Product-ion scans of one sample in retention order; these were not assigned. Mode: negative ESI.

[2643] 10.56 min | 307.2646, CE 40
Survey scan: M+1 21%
307.265 ... 100,
76.817 ... 1

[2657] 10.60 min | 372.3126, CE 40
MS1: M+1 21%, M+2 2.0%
303.793 ... 100,
208.977 ... 95,
345.822 ... 71,
139.978 ... 59

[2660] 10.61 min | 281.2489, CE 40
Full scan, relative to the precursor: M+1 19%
281.249 ... 100,
70.313 ... 1

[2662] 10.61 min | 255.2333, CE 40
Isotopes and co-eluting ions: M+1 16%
255.233 ... 100,
63.809 ... 1

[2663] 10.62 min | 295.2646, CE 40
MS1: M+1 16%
295.265 ... 100,
73.817 ... 1,
223.162 ... 1

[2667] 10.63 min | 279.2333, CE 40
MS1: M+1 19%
279.233 ... 100,
261.223 ... 1

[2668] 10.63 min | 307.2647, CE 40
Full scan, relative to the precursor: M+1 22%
307.265 ... 100,
76.817 ... 1,
59.014 ... 1

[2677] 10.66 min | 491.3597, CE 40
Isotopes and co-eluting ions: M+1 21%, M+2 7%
78.959 ... 100,
303.806 ... 94,
152.997 ... 55,
161.192 ... 24,
186.034 ... 24,
416.073 ... 22,
246.838 ... 21,
91.999 ... 21,
50.957 ... 20,
247.294 ... 20,
143.943 ... 20

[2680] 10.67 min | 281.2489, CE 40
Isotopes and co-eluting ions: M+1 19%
281.249 ... 100,
70.313 ... 1

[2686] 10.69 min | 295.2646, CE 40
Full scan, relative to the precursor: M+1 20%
295.265 ... 100,
295.227 ... 2

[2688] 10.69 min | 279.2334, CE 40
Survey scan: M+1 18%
279.234 ... 100,
69.809 ... 1

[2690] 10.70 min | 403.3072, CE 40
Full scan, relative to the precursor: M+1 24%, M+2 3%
303.806 ... 100,
208.980 ... 87,
267.269 ... 55,
78.959 ... 48,
179.160 ... 43,
268.325 ... 43,
360.277 ... 43,
335.886 ... 41

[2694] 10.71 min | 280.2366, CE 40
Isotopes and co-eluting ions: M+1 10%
280.237 ... 100,
70.060 ... 1,
147.152 ... 1,
78.950 ... 1,
258.798 ... 1,
176.983 ... 1,
161.004 ... 1

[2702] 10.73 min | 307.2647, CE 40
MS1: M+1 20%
307.265 ... 100,
303.797 ... 3,
82.048 ... 1,
107.040 ... 1,
104.847 ... 1,
67.904 ... 1,
88.096 ... 1

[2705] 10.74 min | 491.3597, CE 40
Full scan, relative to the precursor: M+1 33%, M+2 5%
78.959 ... 100,
140.012 ... 28,
196.038 ... 20,
294.288 ... 11,
197.042 ... 5,
152.997 ... 4,
430.282 ... 3,
122.002 ... 2

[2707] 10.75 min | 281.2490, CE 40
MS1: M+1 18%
281.249 ... 100,
70.313 ... 1

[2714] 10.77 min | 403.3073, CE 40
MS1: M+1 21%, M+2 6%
69.836 ... 100,
112.483 ... 99,
213.281 ... 98,
63.623 ... 95,
205.097 ... 93,
70.227 ... 87,
66.854 ... 87,
61.273 ... 86,
56.184 ... 86,
78.920 ... 84

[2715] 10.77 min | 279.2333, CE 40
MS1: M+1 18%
279.233 ... 100,
69.809 ... 1

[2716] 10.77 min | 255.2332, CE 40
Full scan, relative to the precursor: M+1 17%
255.233 ... 100,
63.809 ... 1

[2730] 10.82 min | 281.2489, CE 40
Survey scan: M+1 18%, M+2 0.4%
281.249 ... 100,
70.313 ... 1

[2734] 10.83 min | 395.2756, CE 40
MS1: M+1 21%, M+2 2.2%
78.959 ... 100,
303.808 ... 88,
153.820 ... 87,
303.792 ... 70,
74.025 ... 64,
183.871 ... 64,
279.075 ... 63,
241.141 ... 61,
109.013 ... 60,
356.702 ... 60,
301.137 ... 60,
85.103 ... 58,
131.090 ... 57

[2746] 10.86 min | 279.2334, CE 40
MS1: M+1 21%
279.234 ... 100,
279.197 ... 1,
279.262 ... 1,
279.269 ... 1

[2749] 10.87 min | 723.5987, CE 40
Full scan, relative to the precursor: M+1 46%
283.265 ... 100,
723.600 ... 27,
284.268 ... 5

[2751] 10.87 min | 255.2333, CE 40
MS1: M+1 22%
255.233 ... 100,
63.809 ... 1

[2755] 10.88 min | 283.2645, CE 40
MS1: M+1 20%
283.265 ... 100,
70.817 ... 1

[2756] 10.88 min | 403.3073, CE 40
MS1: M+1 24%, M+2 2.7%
303.797 ... 100,
250.783 ... 83,
336.703 ... 78,
209.095 ... 67,
75.051 ... 63,
183.147 ... 63,
53.002 ... 62,
114.060 ... 58

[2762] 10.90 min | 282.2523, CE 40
282.253 ... 100,
265.255 ... 1,
82.026 ... 1,
255.039 ... 1,
182.905 ... 1,
175.831 ... 1,
56.030 ... 1,
108.969 ... 1

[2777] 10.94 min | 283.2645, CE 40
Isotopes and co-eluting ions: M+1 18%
283.265 ... 100,
70.817 ... 1

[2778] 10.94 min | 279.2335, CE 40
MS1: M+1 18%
279.234 ... 100,
69.809 ... 1

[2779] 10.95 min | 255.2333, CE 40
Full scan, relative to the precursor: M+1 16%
255.233 ... 100,
63.809 ... 1

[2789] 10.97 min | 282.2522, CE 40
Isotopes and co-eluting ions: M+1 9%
282.253 ... 100,
190.915 ... 1,
183.799 ... 1,
139.959 ... 1,
121.918 ... 1,
84.990 ... 1,
91.037 ... 1

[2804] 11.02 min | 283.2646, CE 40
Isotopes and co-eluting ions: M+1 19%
283.265 ... 100,
70.817 ... 1

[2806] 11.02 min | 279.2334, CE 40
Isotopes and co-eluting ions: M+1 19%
279.234 ... 100,
69.809 ... 1

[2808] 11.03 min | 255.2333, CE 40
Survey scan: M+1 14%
255.233 ... 100,
255.202 ... 1

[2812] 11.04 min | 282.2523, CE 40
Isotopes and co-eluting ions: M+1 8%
282.253 ... 100,
153.621 ... 1,
200.423 ... 1,
70.564 ... 1,
252.889 ... 1,
98.053 ... 1

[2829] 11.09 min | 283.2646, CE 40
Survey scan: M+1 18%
283.265 ... 100,
70.817 ... 1

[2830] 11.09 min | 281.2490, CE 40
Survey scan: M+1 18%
281.249 ... 100,
70.313 ... 1

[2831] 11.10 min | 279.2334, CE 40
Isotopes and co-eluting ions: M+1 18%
279.234 ... 100,
69.809 ... 1

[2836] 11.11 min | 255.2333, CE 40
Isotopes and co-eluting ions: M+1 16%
255.233 ... 100,
63.809 ... 1

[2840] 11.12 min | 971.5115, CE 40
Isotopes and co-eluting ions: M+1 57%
152.996 ... 100,
78.959 ... 91,
433.237 ... 17,
481.237 ... 16,
971.513 ... 12,
96.970 ... 8,
279.233 ... 4,
150.981 ... 2,
171.007 ... 2

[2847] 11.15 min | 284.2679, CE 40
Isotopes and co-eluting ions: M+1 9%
284.268 ... 100,
71.068 ... 1,
231.067 ... 1,
213.083 ... 1,
113.855 ... 1,
60.933 ... 1,
174.949 ... 1,
178.913 ... 1

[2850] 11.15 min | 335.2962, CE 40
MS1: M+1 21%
335.296 ... 100,
83.825 ... 1

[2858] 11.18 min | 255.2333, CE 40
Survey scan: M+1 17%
255.233 ... 100,
255.200 ... 1

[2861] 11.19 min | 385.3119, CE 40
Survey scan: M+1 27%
385.312 ... 100,
303.801 ... 3,
208.976 ... 3,
59.014 ... 2,
341.323 ... 2,
144.061 ... 1,
244.121 ... 1,
70.984 ... 1,
55.039 ... 1,
74.890 ... 1

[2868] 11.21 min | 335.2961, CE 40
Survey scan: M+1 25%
335.296 ... 100,
83.825 ... 1,
303.796 ... 1

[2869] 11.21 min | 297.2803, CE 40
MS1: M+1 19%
297.281 ... 100,
74.321 ... 1

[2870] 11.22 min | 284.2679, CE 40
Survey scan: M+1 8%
284.268 ... 100,
71.068 ... 1,
146.010 ... 1,
112.863 ... 1,
71.070 ... 1,
139.000 ... 1,
68.910 ... 1

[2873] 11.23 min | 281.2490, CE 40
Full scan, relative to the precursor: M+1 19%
281.249 ... 100,
70.313 ... 1

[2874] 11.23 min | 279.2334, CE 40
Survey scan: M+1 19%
279.234 ... 100,
69.809 ... 1

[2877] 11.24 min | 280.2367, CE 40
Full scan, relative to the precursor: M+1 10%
280.237 ... 100,
119.160 ... 2,
245.129 ... 2,
58.038 ... 2,
63.921 ... 1,
58.014 ... 1,
61.919 ... 1

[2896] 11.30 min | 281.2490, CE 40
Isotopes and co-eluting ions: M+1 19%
281.249 ... 100,
70.313 ... 1

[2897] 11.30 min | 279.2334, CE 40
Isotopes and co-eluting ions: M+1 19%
279.234 ... 100,
279.198 ... 1

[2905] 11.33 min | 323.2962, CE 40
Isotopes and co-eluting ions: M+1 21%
323.296 ... 100,
80.825 ... 1,
287.693 ... 1,
205.813 ... 1

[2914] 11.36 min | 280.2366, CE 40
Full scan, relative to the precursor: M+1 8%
280.237 ... 100,
215.635 ... 2,
255.584 ... 2,
150.224 ... 2,
118.751 ... 2,
88.376 ... 2,
197.420 ... 2,
62.977 ... 2,
78.671 ... 2,
111.330 ... 2,
59.028 ... 2

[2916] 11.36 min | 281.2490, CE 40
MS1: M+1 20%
281.249 ... 100,
70.313 ... 1

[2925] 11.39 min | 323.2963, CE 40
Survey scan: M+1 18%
323.296 ... 100,
303.801 ... 1,
300.137 ... 1,
249.020 ... 1,
171.146 ... 1,
142.992 ... 1,
99.042 ... 1

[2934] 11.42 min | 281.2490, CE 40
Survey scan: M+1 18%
281.249 ... 100,
70.313 ... 1

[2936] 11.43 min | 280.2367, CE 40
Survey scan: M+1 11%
280.237 ... 100,
56.060 ... 2,
257.909 ... 2,
161.913 ... 2,
271.301 ... 1,
162.094 ... 1,
197.822 ... 1

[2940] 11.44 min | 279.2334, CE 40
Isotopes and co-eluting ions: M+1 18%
279.234 ... 100,
69.809 ... 1

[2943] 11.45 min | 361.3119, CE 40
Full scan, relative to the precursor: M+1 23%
361.312 ... 100,
247.038 ... 2,
152.131 ... 2,
319.745 ... 1,
112.919 ... 1,
143.923 ... 1

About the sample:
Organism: Homo sapiens
MS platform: Thermo Q Exactive HF-X Orbitrap
Preparation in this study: Cells extracted with methanol:acetonitrile:water (2:2:1), dried, reconstituted in 50% methanol; UPLC BEH C18, positive and negative ESI, Q Exactive HF-X, full scan 70-1050 m/z with data-dependent MS/MS.
Treatment: beta-glucan plus physiologic carbon sources
Material: monocytes (cultured cells)
Method: reversed phase C18, negative mode
Sample: sample source: Cultured cells; chromatography: Reversed phase; ACQUITY UPLC BEH C18 (100 x 2.1mm,1.7um)
Data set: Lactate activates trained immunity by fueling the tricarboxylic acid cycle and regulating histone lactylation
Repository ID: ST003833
